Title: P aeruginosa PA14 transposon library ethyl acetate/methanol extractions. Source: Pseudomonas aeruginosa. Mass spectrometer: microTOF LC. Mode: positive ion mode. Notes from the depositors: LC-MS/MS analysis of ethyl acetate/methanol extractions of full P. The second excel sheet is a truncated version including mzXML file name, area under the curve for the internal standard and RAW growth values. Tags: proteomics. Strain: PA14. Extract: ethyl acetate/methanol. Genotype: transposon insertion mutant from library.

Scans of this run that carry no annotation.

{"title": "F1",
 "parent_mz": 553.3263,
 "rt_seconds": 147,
 "mzs": [167.0792,183.1498,184.1106,211.1409,212.1045,229.1550,230.1575,267.1332,309.1450,325.1870,326.1763,343.1954,344.1928,440.2458],
 "intensities": [0.134,0.190,0.133,0.176,0.294,1.000,0.120,0.107,0.224,0.229,0.104,0.100,0.100,0.238]}

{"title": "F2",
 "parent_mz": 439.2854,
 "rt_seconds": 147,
 "mzs": [70.0639,86.0929,98.0586,126.0535,183.1497,184.1479,195.1124,211.1437,212.1444,229.1544,230.1584,326.2072,327.2091,328.2115],
 "intensities": [0.062,0.048,0.040,0.039,0.458,0.025,0.030,0.234,0.035,1.000,0.098,0.728,0.142,0.028]}

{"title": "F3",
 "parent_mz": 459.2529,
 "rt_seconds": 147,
 "mzs": [70.0632,126.0544,167.1192,169.1328,170.1329,195.1143,197.1288,198.1287,211.1451,225.1618,263.1404,264.1412,360.1930,361.1958],
 "intensities": [0.111,0.074,0.043,0.285,0.048,0.062,0.163,0.041,0.032,0.032,1.000,0.176,0.755,0.097]}

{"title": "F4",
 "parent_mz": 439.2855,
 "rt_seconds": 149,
 "mzs": [70.0634,86.0939,98.0565,116.0690,126.0555,183.1484,184.1529,195.1127,211.1437,212.1508,229.1555,230.1593,326.2083,327.2087],
 "intensities": [0.072,0.088,0.068,0.024,0.032,0.405,0.029,0.036,0.283,0.026,1.000,0.094,0.678,0.138]}

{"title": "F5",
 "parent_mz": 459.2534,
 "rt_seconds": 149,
 "mzs": [70.0623,166.0890,167.1138,169.1314,170.1323,195.1117,197.1258,201.1213,245.1247,263.1392,264.1423,348.1874,360.1906,361.1914],
 "intensities": [0.108,0.034,0.041,0.214,0.033,0.078,0.211,0.028,0.027,1.000,0.157,0.070,0.541,0.119]}

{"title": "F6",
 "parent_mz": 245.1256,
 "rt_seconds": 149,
 "mzs": [70.0723,98.0564,103.0551,120.0799,125.0689,137.0712,153.0660,154.0727,155.0771,172.1101,197.0867,200.1048,218.1396,245.1263],
 "intensities": [0.049,0.272,0.063,1.000,0.084,0.059,0.276,0.865,0.071,0.284,0.055,0.078,0.067,0.099]}

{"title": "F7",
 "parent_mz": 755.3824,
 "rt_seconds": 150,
 "mzs": [183.1493,184.1100,195.0765,203.0639,212.1012,213.1061,229.1537,230.1544,264.1293,309.1450,343.2034,440.2460,441.2500,527.2371],
 "intensities": [0.075,0.127,0.078,0.058,0.789,0.088,0.929,0.205,0.055,0.158,0.076,1.000,0.124,0.086]}

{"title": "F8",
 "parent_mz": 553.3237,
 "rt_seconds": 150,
 "mzs": [183.1443,184.1009,201.1160,211.1497,212.1056,229.1552,244.1294,309.1395,325.1858,326.2029,343.1942,344.1794,440.2403,441.2654],
 "intensities": [0.289,0.227,0.168,0.278,0.388,1.000,0.223,0.212,0.374,0.729,0.256,0.227,0.282,0.165]}

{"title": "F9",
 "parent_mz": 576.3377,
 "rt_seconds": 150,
 "mzs": [110.0686,178.1323,183.1489,211.1434,213.1041,215.1041,223.1546,224.1517,229.1473,251.1477,271.1179,326.2083,348.1806,461.2881],
 "intensities": [0.218,0.217,0.807,1.000,0.076,0.105,0.604,0.079,0.092,0.798,0.107,0.254,0.090,0.126]}

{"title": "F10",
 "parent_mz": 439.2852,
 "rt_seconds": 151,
 "mzs": [70.0626,86.0945,98.0592,116.0682,126.0551,183.1485,184.1508,211.1440,212.1508,229.1546,230.1539,324.2261,326.2101,327.2107],
 "intensities": [0.087,0.134,0.060,0.065,0.069,0.740,0.135,0.797,0.111,1.000,0.155,0.053,0.700,0.118]}

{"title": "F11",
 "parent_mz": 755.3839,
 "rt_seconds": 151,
 "mzs": [167.0807,184.1064,212.1036,213.1041,229.1544,230.1557,309.1483,316.1517,343.1976,413.1976,423.2199,440.2497,441.2520,527.2434],
 "intensities": [0.090,0.131,0.732,0.098,1.000,0.171,0.083,0.080,0.097,0.064,0.071,0.883,0.169,0.080]}

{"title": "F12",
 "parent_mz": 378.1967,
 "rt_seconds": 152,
 "mzs": [70.0644,86.0923,115.0496,131.0799,157.0602,167.0825,175.0665,184.1033,195.0754,201.1267,203.0634,212.1033,229.1544,309.1418],
 "intensities": [0.256,0.686,0.219,0.248,0.600,0.586,0.473,0.658,0.287,0.156,0.461,0.725,1.000,0.340]}
